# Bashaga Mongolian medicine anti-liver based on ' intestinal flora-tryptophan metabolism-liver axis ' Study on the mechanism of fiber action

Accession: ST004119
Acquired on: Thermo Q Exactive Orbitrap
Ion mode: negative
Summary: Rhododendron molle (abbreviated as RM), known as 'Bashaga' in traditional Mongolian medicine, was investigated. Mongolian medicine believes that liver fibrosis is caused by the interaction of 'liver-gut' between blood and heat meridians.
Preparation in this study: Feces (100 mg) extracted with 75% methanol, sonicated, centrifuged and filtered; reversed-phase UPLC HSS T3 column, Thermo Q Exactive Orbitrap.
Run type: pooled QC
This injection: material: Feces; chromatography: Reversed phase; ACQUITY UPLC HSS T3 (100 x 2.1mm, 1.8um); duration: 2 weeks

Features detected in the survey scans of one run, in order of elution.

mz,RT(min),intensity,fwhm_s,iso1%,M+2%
168.8861,1.65,1.4e5,30,-,-
143.8641,1.65,1.1e5,34,-,-
186.8968,1.65,7.6e4,36,-,-
218.8169,1.65,7.3e4,9,-,-
303.9212,1.65,6.4e4,11,-,-
219.8450,1.65,4.9e4,30,-,-
192.9582,1.65,4.4e4,26,-,-
197.8516,1.65,3.8e4,26,-,-
265.9289,1.65,3.2e4,9,-,-
209.9485,1.68,2.9e5,30,14,-
289.9232,1.68,9.9e4,15,-,-
213.9161,1.68,8.1e4,28,-,-
220.8138,1.68,7.0e4,9,-,-
266.9194,1.68,4.9e4,13,-,-
249.8918,1.68,3.8e4,15,-,-
195.8545,1.68,3.2e4,15,-,-
169.9305,1.68,2.7e4,9,-,-
200.8505,1.68,2.4e4,13,-,-
160.8410,1.72,1.6e5,30,-,-
224.9209,1.72,1.3e5,29,-,-
216.8806,1.72,9.2e4,23,-,-
268.5054,1.72,7.8e4,15,-,-
158.9776,1.72,7.0e4,38,-,-
270.9158,1.72,5.9e4,13,-,-
164.8352,1.72,5.4e4,28,-,-
187.8728,1.72,4.3e4,23,-,-
163.9127,1.72,4.2e4,36,-,-
241.8823,1.72,4.2e4,23,-,-
247.8503,1.72,4.2e4,9,-,-
136.9087,1.72,4.1e4,28,-,-
215.9363,1.72,3.8e4,13,-,-
123.9453,1.72,3.6e4,44,-,-
144.9583,1.72,3.6e4,13,-,-
175.9679,1.72,3.4e4,23,-,-
159.8859,1.72,3.3e4,19,-,-
170.9407,1.72,3.2e4,21,-,-
178.8833,1.72,2.9e4,23,-,-
341.8363,1.72,2.9e4,21,-,-
201.9055,1.72,2.8e4,42,-,-
188.9485,1.72,2.3e4,9,-,-
146.9376,1.76,4.6e5,36,-,-
205.8391,1.76,1.9e5,25,-,-
268.9198,1.76,1.7e5,15,-,-
125.8720,1.76,1.6e5,25,-,-
207.9181,1.76,1.3e5,32,-,-
127.8691,1.76,1.2e5,25,-,-
215.8681,1.76,8.2e4,23,-,-
203.8448,1.76,8.1e4,32,-,-
163.8965,1.76,7.4e4,32,-,-
251.9493,1.76,7.4e4,17,-,-
104.9267,1.76,7.0e4,47,-,-
218.8760,1.76,5.9e4,25,-,-
123.9008,1.76,5.7e4,29,-,-
249.9289,1.76,5.4e4,15,-,-
205.9150,1.76,5.4e4,44,-,-
205.8604,1.76,5.2e4,34,-,-
241.9112,1.76,4.9e4,23,-,-
180.8988,1.76,4.8e4,23,-,-
119.9064,1.76,4.1e4,26,-,-
178.9151,1.76,3.8e4,23,-,-
229.9155,1.76,3.7e4,47,-,-
286.8965,1.76,3.6e4,19,-,-
196.9258,1.76,3.4e4,25,-,-
277.9367,1.76,3.4e4,11,-,-
278.9683,1.76,3.3e4,17,-,-
205.9233,1.76,3.3e4,13,-,-
178.9770,1.76,3.3e4,23,-,-
233.9566,1.76,3.2e4,11,-,-
183.8765,1.76,3.0e4,23,-,-
245.9033,1.76,2.9e4,21,-,-
295.8432,1.76,2.8e4,21,-,-
221.9021,1.76,2.6e4,13,-,-
183.9126,1.76,2.6e4,23,-,-
157.9303,1.76,2.5e4,19,-,-
126.0185,1.76,2.4e4,19,-,-
205.9074,1.76,2.3e4,9,-,-
133.0131,1.79,3.9e5,19,-,-
276.8677,1.79,1.9e5,25,-,-
307.8560,1.79,1.8e5,25,-,-
146.9224,1.79,1.1e5,32,-,-
102.9475,1.79,1.1e5,38,-,-
163.9279,1.79,1.0e5,36,-,-
198.9359,1.79,7.6e4,34,-,-
232.9390,1.79,7.5e4,17,-,-
146.9603,1.79,7.5e4,44,-,-
362.8756,1.79,7.2e4,53,-,-
217.8653,1.79,6.7e4,21,-,-
209.8333,1.79,6.6e4,21,-,-
242.8872,1.79,5.9e4,23,-,-
163.8460,1.79,5.8e4,21,-,-
129.9352,1.79,5.6e4,32,-,-
159.8929,1.79,5.3e4,42,-,-
269.9066,1.79,5.0e4,23,-,-
156.8939,1.79,4.9e4,47,-,-
317.9369,1.79,4.7e4,26,-,-
257.8564,1.79,4.7e4,47,-,-
226.9088,1.79,4.7e4,23,-,-
187.8499,1.79,4.4e4,42,-,-
244.8967,1.79,4.2e4,23,-,-
217.8604,1.79,4.2e4,42,-,-
278.8412,1.79,4.0e4,25,-,-
320.8863,1.79,3.8e4,25,-,-
259.8353,1.79,3.7e4,42,-,-
192.9281,1.79,3.6e4,25,-,-
421.0079,1.79,3.5e4,21,-,-
263.8661,1.79,3.2e4,21,-,-
326.8466,1.79,3.2e4,21,-,-
291.8837,1.79,3.1e4,23,-,-
291.9888,1.79,3.0e4,11,-,-
257.8789,1.79,2.9e4,9,-,-
228.9044,1.79,2.8e4,21,-,-
214.8588,1.79,2.8e4,21,-,-
189.8504,1.79,2.7e4,21,-,-
187.9042,1.79,2.6e4,40,-,-
338.8593,1.79,2.5e4,19,-,-
205.9023,1.79,2.5e4,19,-,-
218.8528,1.79,2.4e4,19,-,-
233.8432,1.79,2.3e4,21,-,-
190.9277,1.83,2.8e5,34,-,-
207.8362,1.83,2.0e5,25,-,-
232.8584,1.83,1.1e5,21,-,-
196.8845,1.83,7.3e4,29,-,-
159.8591,1.83,6.5e4,28,-,-
225.8970,1.83,5.5e4,25,-,-
309.8566,1.83,5.2e4,21,-,-
327.5606,1.83,5.2e4,12,-,-
115.0025,1.83,4.2e4,19,-,-
246.8639,1.83,4.0e4,23,-,-
235.8435,1.83,3.6e4,25,-,-
142.8749,1.83,3.5e4,23,-,-
466.0048,1.83,3.5e4,42,-,-
118.9974,1.83,3.1e4,38,-,-
164.8945,1.83,2.9e4,40,-,-
153.0217,1.83,2.7e4,15,-,-
144.8719,1.83,2.6e4,21,-,-
164.9264,1.83,2.3e4,21,-,-
321.0828,1.86,2.6e5,28,13,-
258.9016,1.86,3.8e4,19,-,-
206.8239,1.86,2.4e4,21,-,-
218.8680,1.86,2.3e4,19,-,-
303.0722,1.89,1.5e5,28,-,-
210.0879,1.89,6.1e4,10,-,-
197.9018,1.89,5.8e4,25,-,-
188.9121,1.89,4.1e4,44,-,-
233.8795,1.89,4.0e4,21,-,-
200.8581,1.89,2.7e4,19,-,-
172.8626,1.89,2.7e4,23,-,-
333.9318,1.89,2.5e4,10,-,-
263.8768,1.89,2.5e4,23,-,-
483.1356,1.93,2.8e5,12,-,-
208.9359,1.93,7.1e4,32,-,-
206.8603,1.93,6.8e4,23,-,-
177.8439,1.93,6.7e4,26,-,-
161.8489,1.93,5.9e4,21,-,-
324.8461,1.93,5.8e4,25,-,-
188.8576,1.93,5.2e4,42,-,-
182.9186,1.93,4.5e4,23,-,-
214.8918,1.93,4.0e4,21,-,-
207.8317,1.93,3.1e4,21,-,-
173.8704,1.93,2.9e4,19,-,-
280.8683,1.93,2.9e4,23,-,-
174.8631,1.93,2.7e4,21,-,-
241.7932,1.93,2.3e4,21,-,-
295.8314,1.93,2.3e4,21,-,-
122.8930,1.96,4.1e5,32,-,-
251.8457,1.96,3.7e5,25,-,-
161.9127,1.96,3.4e5,25,-,-
146.0448,1.96,3.2e5,17,-,-
174.9553,1.96,3.0e5,44,-,-
226.8236,1.96,2.9e5,28,-,-
176.8361,1.96,2.7e5,28,-,-
103.9190,1.96,2.6e5,51,-,-
178.8332,1.96,2.5e5,28,-,-
195.9054,1.96,2.4e5,30,-,-
146.9649,1.96,2.1e5,32,-,-
217.0825,1.96,1.6e5,11,-,-
240.9019,1.96,1.5e5,28,-,-
124.8900,1.96,1.3e5,32,-,-
157.8620,1.96,1.2e5,25,-,-
173.9253,1.96,1.2e5,34,-,-
259.8776,1.96,1.1e5,21,-,-
204.8632,1.96,1.1e5,23,-,-
231.8824,1.96,1.0e5,21,-,-
201.8015,1.96,1.0e5,36,-,-
260.9941,1.96,8.1e4,15,-,-
278.9922,1.96,7.9e4,12,-,-
112.9844,1.96,6.5e4,46,-,-
245.9711,1.96,6.2e4,27,-,-
270.9103,1.96,6.0e4,12,-,-
217.8537,1.96,5.7e4,47,-,-
220.8341,1.96,5.7e4,26,-,-
199.8504,1.96,5.6e4,47,-,-
272.9078,1.96,4.4e4,15,-,-
180.9179,1.96,3.8e4,42,-,-
314.9685,1.96,3.7e4,25,-,-
261.8750,1.96,3.4e4,19,-,-
378.9296,1.96,3.2e4,10,-,-
230.8745,1.96,3.2e4,17,-,-
205.9353,1.96,3.0e4,23,-,-
116.9239,1.96,2.9e4,47,-,-
297.9296,1.96,2.8e4,10,-,-
244.8845,1.96,2.5e4,19,-,-
185.9255,1.96,2.4e4,15,-,-
120.8976,1.96,2.4e4,34,-,-
152.8936,1.96,2.3e4,25,-,-
172.0607,2.00,2.8e5,25,-,-
262.0020,2.00,2.2e5,15,-,-
322.1144,2.00,2.2e5,25,13,-
216.8533,2.00,2.1e5,49,-,-
191.9456,2.00,1.3e5,34,-,-
225.9262,2.00,1.2e5,28,-,-
179.9355,2.00,1.0e5,32,-,-
180.8302,2.00,8.3e4,28,-,-
203.8553,2.00,7.4e4,23,-,-
297.9826,2.00,6.7e4,10,-,-
205.8524,2.00,6.1e4,23,-,-
189.8654,2.00,5.8e4,29,-,-
215.9961,2.00,5.1e4,10,-,-
277.9843,2.00,4.8e4,9,-,-
240.9363,2.00,4.5e4,10,-,-
247.8533,2.00,3.9e4,12,-,-
106.9424,2.00,3.8e4,34,-,-
155.0089,2.00,3.5e4,16,-,-
315.9216,2.00,3.4e4,10,-,-
128.0705,2.00,3.3e4,23,-,-
162.9128,2.00,3.1e4,40,-,-
198.9936,2.00,2.8e4,10,-,-
303.0052,2.00,2.7e4,12,-,-
332.9244,2.00,2.6e4,9,-,-
267.9557,2.00,2.6e4,10,-,-
218.0118,2.00,2.6e4,10,-,-
294.9745,2.00,2.4e4,9,-,-
297.8273,2.00,2.4e4,19,-,-
173.8623,2.00,2.3e4,19,-,-
229.0465,2.00,2.3e4,10,-,-
248.9216,2.03,5.9e4,34,-,-
391.1016,2.03,4.1e4,25,-,-
450.0344,2.03,4.1e4,21,-,-
403.0205,2.03,3.1e4,17,-,-
665.2144,2.07,2.2e5,12,31,-
244.0461,2.07,1.3e5,15,-,-
269.8792,2.07,7.1e4,12,-,-
333.1306,2.07,4.8e4,13,-,-
182.0451,2.07,4.0e4,18,-,-
289.9367,2.07,3.7e4,8,-,-
268.0498,2.07,3.4e4,16,-,-
146.0237,2.07,2.8e4,42,-,-
195.0291,2.07,2.7e4,10,-,-
423.0232,2.07,2.7e4,36,-,-
344.8648,2.07,2.5e4,38,-,-
188.0016,2.10,5.3e5,8,-,-
150.0411,2.10,4.7e5,8,-,-
227.9364,2.10,3.7e5,8,-,-
101.0231,2.10,3.4e5,8,-,-
153.0296,2.10,3.0e5,8,-,-
139.0502,2.10,2.7e5,8,-,-
184.0720,2.10,2.6e5,8,-,-
233.9721,2.10,2.5e5,6,-,-
341.1089,2.10,2.1e5,10,-,-
140.0819,2.10,2.0e5,8,-,-
209.0120,2.10,2.0e5,8,-,-
231.0984,2.10,2.0e5,8,-,-
459.1356,2.10,1.8e5,12,-,-
224.0230,2.10,1.8e5,8,-,-
217.1190,2.10,1.7e5,8,-,-
187.1081,2.10,1.6e5,10,-,-
252.0183,2.10,1.6e5,10,-,-
476.1257,2.10,1.6e5,10,-,-
208.0280,2.10,1.6e5,8,-,-
244.9391,2.10,1.6e5,10,-,-
603.1775,2.10,1.5e5,10,-,-
163.0603,2.10,1.5e5,17,-,-
519.1566,2.10,1.5e5,19,20,-
536.1469,2.10,1.4e5,12,23,-
228.0987,2.10,1.4e5,10,-,-
200.9490,2.10,1.4e5,12,-,-
197.0422,2.10,1.4e5,6,-,-
242.0781,2.10,1.3e5,8,-,-
158.0449,2.10,1.2e5,10,-,-
291.0837,2.10,1.2e5,8,-,-
198.0878,2.10,1.1e5,8,-,-
222.9914,2.10,1.1e5,10,-,-
131.0339,2.10,1.1e5,17,-,-
185.0448,2.10,9.6e4,8,-,-
204.0871,2.10,9.6e4,12,-,-
163.0061,2.10,9.5e4,8,-,-
458.0614,2.10,9.2e4,12,-,-
306.1130,2.10,9.1e4,6,-,-
266.0705,2.10,8.9e4,10,-,-
711.2200,2.10,8.8e4,15,-,-
262.0932,2.10,8.8e4,10,-,-
250.0389,2.10,8.8e4,10,-,-
261.9293,2.10,8.7e4,10,-,-
165.0218,2.10,8.6e4,8,-,-
201.0874,2.10,8.4e4,10,-,-
499.0400,2.10,8.4e4,15,-,-
827.2678,2.10,8.4e4,8,-,-
314.0553,2.10,8.4e4,6,-,-
728.2100,2.10,8.2e4,15,-,-
462.1103,2.10,8.2e4,12,-,-
125.0233,2.10,8.1e4,6,-,-
567.1609,2.10,7.5e4,19,-,-
308.0736,2.10,7.2e4,8,-,-
371.1196,2.10,7.1e4,15,-,-
174.0764,2.10,7.0e4,8,-,-
285.9425,2.10,7.0e4,8,-,-
357.0501,2.10,6.8e4,10,-,-
234.0074,2.10,6.6e4,10,-,-
721.2039,2.10,6.6e4,8,-,-
178.0171,2.10,6.6e4,10,-,-
263.0342,2.10,6.4e4,10,-,-
254.0705,2.10,6.4e4,10,-,-
267.0180,2.10,6.4e4,10,-,-
254.0340,2.10,5.8e4,10,-,-
306.0496,2.10,5.8e4,15,-,-
200.9969,2.10,5.8e4,13,-,-
250.0026,2.10,5.6e4,17,-,-
166.9953,2.10,5.4e4,10,-,-
238.9763,2.10,5.3e4,8,-,-
261.9417,2.10,5.2e4,15,-,-
388.1096,2.10,5.1e4,10,-,-
135.0433,2.10,5.1e4,8,-,-
264.1453,2.10,5.1e4,8,-,-
387.9848,2.10,5.0e4,8,-,-
158.0813,2.10,5.0e4,10,-,-
220.0724,2.10,5.0e4,15,-,-
273.1093,2.10,4.9e4,8,-,-
116.0341,2.10,4.9e4,15,-,-
278.1244,2.10,4.9e4,12,-,-
318.1307,2.10,4.7e4,13,-,-
591.0874,2.10,4.6e4,12,-,-
294.0291,2.10,4.6e4,8,-,-
325.1141,2.10,4.5e4,8,-,-
228.9670,2.10,4.5e4,17,-,-
124.0062,2.10,4.4e4,8,-,-
783.1501,2.10,4.2e4,17,-,-
229.9916,2.10,4.1e4,8,-,-
218.0666,2.10,4.0e4,15,-,-
171.0767,2.10,3.8e4,10,-,-
250.0933,2.10,3.6e4,17,-,-
361.1254,2.10,3.4e4,10,-,-
317.0992,2.10,3.2e4,10,-,-
388.0455,2.10,3.1e4,10,-,-
223.0821,2.10,3.0e4,8,-,-
621.1875,2.10,2.8e4,17,-,-
289.1407,2.10,2.7e4,12,-,-
159.0289,2.10,2.6e4,21,-,-
176.0557,2.10,2.5e4,13,-,-
248.0775,2.10,2.3e4,19,-,-
149.0445,2.14,4.2e5,10,-,-
231.9311,2.14,3.9e5,15,-,-
188.9485,2.14,2.9e5,10,-,-
244.9682,2.14,2.8e5,9,-,-
173.9618,2.14,2.4e5,9,-,-
232.9753,2.14,2.2e5,6,-,-
155.9510,2.14,2.1e5,6,-,-
251.0771,2.14,1.9e5,12,-,-
229.9521,2.14,1.8e5,10,-,-
593.1937,2.14,1.8e5,6,-,-
218.9819,2.14,1.6e5,11,-,-
187.9410,2.14,1.5e5,63,-,-
288.1202,2.14,1.5e5,27,-,-
241.9734,2.14,1.5e5,6,-,-
305.1354,2.14,1.4e5,10,-,-
199.9776,2.14,1.3e5,6,-,-
262.1296,2.14,1.3e5,12,-,-
225.9571,2.14,1.3e5,9,-,-
413.1301,2.14,1.3e5,12,-,-
144.9583,2.14,1.2e5,9,-,-
309.0399,2.14,1.1e5,8,-,-
259.8716,2.14,1.0e5,9,-,-
305.0810,2.14,9.3e4,10,-,-
207.9389,2.14,9.3e4,11,-,-
339.0938,2.14,9.2e4,12,-,-
205.9391,2.14,9.0e4,9,-,-
563.1830,2.14,8.9e4,10,-,-
243.1348,2.14,7.7e4,12,-,-
385.0379,2.14,7.7e4,8,-,-
292.1039,2.14,7.7e4,15,-,-
218.1029,2.14,7.5e4,15,-,-
418.1204,2.14,7.4e4,23,-,-
245.9662,2.14,7.1e4,9,-,-
235.9722,2.14,7.0e4,11,-,-
172.0971,2.14,6.4e4,15,-,-
211.0278,2.14,6.2e4,10,-,-
157.0108,2.14,6.2e4,12,-,-
331.0344,2.14,5.2e4,8,-,-
266.0341,2.14,5.2e4,10,-,-
171.0292,2.14,5.2e4,10,-,-
172.9536,2.14,5.0e4,15,-,-
360.8956,2.14,4.7e4,9,-,-
189.9562,2.14,4.6e4,11,-,-
239.0229,2.14,4.4e4,12,-,-
415.1458,2.14,4.3e4,12,-,-
174.0011,2.14,4.3e4,9,-,-
116.9230,2.14,4.2e4,47,-,-
293.0880,2.14,4.0e4,10,-,-
185.9618,2.14,4.0e4,9,-,-
509.1279,2.14,4.0e4,10,-,-
145.0496,2.14,3.7e4,12,-,-
